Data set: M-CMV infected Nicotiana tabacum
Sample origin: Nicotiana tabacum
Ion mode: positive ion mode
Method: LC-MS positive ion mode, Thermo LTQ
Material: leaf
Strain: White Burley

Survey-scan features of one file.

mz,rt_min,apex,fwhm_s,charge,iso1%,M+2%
779.3,4.50,1.4e4,3,-,-,-
307.3,4.50,1.4e4,10,-,-,-
363.4,4.51,5.4e4,2,1,25,-
291.2,4.51,4.5e4,2,-,-,-
305.2,4.51,4.5e4,3,-,-,-
422.3,4.51,3.4e4,5,-,-,-
313.2,4.51,1.9e4,3,-,-,-
546.5,4.51,1.9e4,2,-,-,-
625.8,4.51,1.8e4,2,1,52,-
592.6,4.51,1.5e4,5,-,-,-
347.3,4.52,8.4e4,3,1,33,-
325.4,4.52,5.7e4,2,-,-,-
413.4,4.52,3.4e4,4,-,-,-
408.3,4.52,2.6e4,3,-,-,-
474.5,4.52,2.0e4,4,-,-,-
308.2,4.52,1.8e4,3,-,-,-
372.5,4.53,5.7e4,2,1,31,-
399.4,4.53,5.0e4,2,-,-,-
893.5,4.53,1.9e4,2,1,56,-
409.3,4.53,1.4e4,5,-,-,-
874.6,4.53,8.1e4,2,1,62,-
908.6,4.53,7.9e4,2,1,52,19
523.4,4.53,4.4e4,3,-,-,-
524.4,4.53,3.6e4,3,1,52,-
220.2,4.53,2.0e4,3,-,-,-
424.3,4.53,1.8e4,3,-,-,-
370.5,4.53,1.6e4,7,-,-,-
545.5,4.54,2.0e4,8,-,-,-
837.4,4.54,1.7e4,4,1,61,-
230.2,4.55,6.3e4,2,-,-,-
425.4,4.55,5.4e4,2,1,27,-
252.3,4.55,2.7e4,2,-,-,-
495.8,4.55,1.7e4,2,-,-,-
574.5,4.55,1.5e4,3,-,-,-
821.4,4.55,1.4e4,3,-,-,-
420.3,4.55,5.0e4,2,1,32,-
379.3,4.55,3.0e4,2,-,-,-
332.3,4.55,2.2e4,2,-,-,-
412.6,4.55,1.7e4,3,-,-,-
579.5,4.55,1.5e4,9,-,-,-
